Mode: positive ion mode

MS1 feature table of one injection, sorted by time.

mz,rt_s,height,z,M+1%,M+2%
182.960,3,8.8e0,-,-,-
158.011,4,1.2e1,-,-,-
131.941,4,2.0e0,-,-,-
179.077,6,3.0e0,-,-,-
140.966,6,5.1e0,-,-,-
111.028,7,7.1e0,-,-,-
100.511,7,5.1e0,-,-,-
146.942,7,5.1e0,-,-,-
149.957,8,6.8e0,-,-,-
128.957,8,3.5e1,-,-,-
117.942,8,1.5e1,-,-,-
258.888,10,1.0e1,-,-,-
137.964,11,3.0e0,-,-,-
182.983,12,6.1e0,-,-,-
139.963,13,1.0e1,-,-,-
102.012,13,5.1e0,-,-,-
143.965,14,2.1e1,-,-,-
141.001,14,5.1e0,-,-,-
186.963,15,2.6e1,-,-,-
158.004,15,6.1e0,-,-,-
102.093,15,6.1e0,-,-,-
142.967,17,1.3e1,-,-,-
118.948,17,9.1e0,-,-,-
135.952,17,6.1e0,-,-,-
130.007,17,3.0e0,-,-,-
114.968,17,9.9e0,-,-,-
145.939,18,2.0e1,-,-,-
158.009,18,8.1e0,-,-,-
107.952,21,8.1e0,-,-,-
117.938,22,1.9e1,-,-,-
111.035,23,4.1e0,-,-,-
241.891,24,9.1e0,-,-,-
115.965,24,6.1e0,-,-,-
118.948,25,9.1e0,-,-,-
154.969,25,6.1e0,-,-,-
159.970,26,8.1e0,-,-,-
102.009,27,6.1e0,-,-,-
125.969,27,4.7e0,-,-,-
154.965,28,4.1e0,-,-,-
258.892,28,9.4e0,-,-,-
236.952,28,9.2e0,-,-,-
111.032,29,4.5e0,-,-,-
111.971,29,3.0e0,-,-,-
137.964,30,2.0e0,-,-,-
143.965,30,1.8e1,-,-,-
154.998,33,7.1e0,-,-,-
115.974,33,5.1e0,-,-,-
128.956,35,2.9e1,-,-,-
106.997,35,2.0e0,-,-,-
130.972,36,3.0e1,-,-,-
118.943,36,7.1e0,-,-,-
149.953,36,9.1e0,-,-,-
156.967,36,6.1e0,-,-,-
131.969,36,3.0e0,-,-,-
117.936,37,1.7e1,-,-,-
100.508,37,3.0e0,-,-,-
186.966,40,2.3e1,-,-,-
112.958,40,7.1e0,-,-,-
107.961,41,7.1e0,-,-,-
105.005,42,1.8e1,-,-,-
870.849,42,3.6e1,-,-,-
185.965,42,2.3e1,-,-,-
646.859,42,2.0e1,-,-,-
866.859,42,1.9e1,-,-,-
101.029,42,1.0e1,-,-,-
123.046,43,3.4e1,-,-,-
152.040,43,3.2e1,-,-,-
130.019,43,3.2e1,-,-,-
481.862,43,2.8e1,-,-,-
327.905,43,2.6e1,-,-,-
116.990,43,2.3e1,-,-,-
784.829,43,2.0e1,-,-,-
616.873,43,1.9e1,-,-,-
115.992,43,2.1e1,-,-,-
153.038,43,1.9e1,-,-,-
844.807,43,1.3e1,-,-,-
107.961,43,7.1e0,-,-,-
133.062,56,2.4e1,-,-,-
253.074,56,3.6e1,-,-,-
1210.403,56,3.2e1,-,-,-
115.043,57,3.9e1,-,-,-
484.123,57,3.5e1,-,-,-
1396.405,57,2.9e1,-,-,-
189.042,57,2.6e1,-,-,-
1080.293,57,3.7e1,-,-,-
1038.342,57,3.4e1,-,-,-
1054.826,57,2.8e1,-,-,-
1067.320,57,2.2e1,-,-,-
725.201,58,3.7e1,-,-,-
174.084,58,2.8e1,-,-,-
475.190,58,2.7e1,-,-,-
673.184,58,3.4e1,-,-,-
577.117,58,2.9e1,-,-,-
1544.370,58,1.8e1,-,-,-
776.136,59,3.4e1,-,-,-
799.126,59,1.0e1,-,-,-
805.197,59,3.7e1,-,-,-
499.114,59,2.1e1,-,-,-
1239.190,59,1.8e1,-,-,-
138.055,59,1.3e1,-,-,-
861.132,60,1.3e1,-,-,-
368.010,61,2.0e1,-,-,-
433.036,61,1.9e1,-,-,-
116.074,61,1.4e1,-,-,-
105.112,61,1.0e1,-,-,-
175.127,61,1.5e1,-,-,-
104.072,61,9.0e0,-,-,-
397.045,62,2.7e1,-,-,-
141.966,62,1.2e1,-,-,-
463.078,63,1.4e1,-,-,-
276.000,63,3.6e1,-,-,-
102.060,63,1.4e1,-,-,-
127.041,64,2.7e1,-,-,-
489.206,64,1.7e1,-,-,-
128.957,64,1.1e1,-,-,-
349.064,64,7.1e0,-,-,-
577.114,64,5.1e0,-,-,-
265.016,65,2.0e1,-,-,-
369.008,65,1.4e1,-,-,-
143.044,65,1.3e1,-,-,-
128.949,65,7.1e0,-,-,-
105.118,66,1.1e1,-,-,-
161.047,66,6.1e0,-,-,-
396.046,66,2.9e1,-,-,-
259.966,66,9.1e0,-,-,-
348.082,67,2.3e1,-,-,-
113.965,67,1.4e1,-,-,-
109.033,67,5.1e0,-,-,-
189.041,68,1.9e1,-,-,-
139.038,68,1.7e1,-,-,-
111.045,68,1.0e1,-,-,-
837.117,69,1.0e1,-,-,-
127.044,70,2.1e1,-,-,-
495.023,70,1.9e1,-,-,-
128.038,70,7.1e0,-,-,-
276.123,70,3.1e1,-,-,-
130.975,70,1.7e1,-,-,-
275.996,71,3.2e1,-,-,-
113.968,71,2.1e1,-,-,-
576.121,73,6.1e0,-,-,-
559.098,73,2.0e0,-,-,-
382.097,73,3.2e1,-,-,-
276.001,73,3.1e1,-,-,-
130.969,74,1.2e1,-,-,-
161.047,74,9.1e0,-,-,-
111.038,74,5.1e0,-,-,-
163.064,74,4.1e0,-,-,-
143.034,74,1.2e1,-,-,-
109.033,74,5.1e0,-,-,-
174.086,75,1.5e1,-,-,-
396.047,75,3.1e1,-,-,-
101.023,75,1.2e1,-,-,-
145.045,75,7.6e0,-,-,-
106.054,75,4.1e0,-,-,-
275.010,75,3.0e0,-,-,-
140.960,75,2.2e0,-,-,-
152.059,76,2.9e1,-,-,-
101.027,76,1.1e1,-,-,-
140.995,76,6.1e0,-,-,-
145.941,76,5.6e0,-,-,-
147.078,77,2.4e1,-,-,-
365.115,77,2.3e1,-,-,-
145.970,77,1.7e1,-,-,-
276.123,77,6.1e0,-,-,-
147.083,77,1.6e1,-,-,-
263.017,78,2.0e1,-,-,-
115.043,78,1.8e1,-,-,-
438.036,78,8.1e0,-,-,-
102.057,78,5.1e0,-,-,-
136.068,79,1.7e1,-,-,-
349.984,79,8.1e0,-,-,-
158.967,79,3.2e1,-,-,-
185.965,79,5.1e0,-,-,-
368.979,79,3.0e0,-,-,-
499.988,80,7.4e0,-,-,-
130.973,80,1.8e1,-,-,-
451.053,81,1.1e1,-,-,-
242.995,81,3.4e1,-,-,-
141.023,81,1.1e1,-,-,-
179.070,81,5.1e0,-,-,-
107.954,82,3.0e0,-,-,-
261.063,82,1.7e1,-,-,-
432.989,82,7.1e0,-,-,-
538.119,82,5.1e0,-,-,-
487.038,83,4.1e0,-,-,-
433.010,83,4.1e0,-,-,-
263.022,83,2.0e1,-,-,-
277.036,84,2.2e1,-,-,-
117.941,84,8.5e0,-,-,-
130.012,84,4.1e0,-,-,-
147.083,84,1.6e1,-,-,-
260.976,85,1.5e1,-,-,-
152.059,85,8.9e0,-,-,-
145.966,85,6.9e0,-,-,-
417.946,85,5.1e0,-,-,-
113.966,86,2.1e1,-,-,-
135.943,86,5.1e0,-,-,-
147.079,87,1.1e1,-,-,-
114.972,87,6.1e0,-,-,-
128.956,87,1.7e1,-,-,-
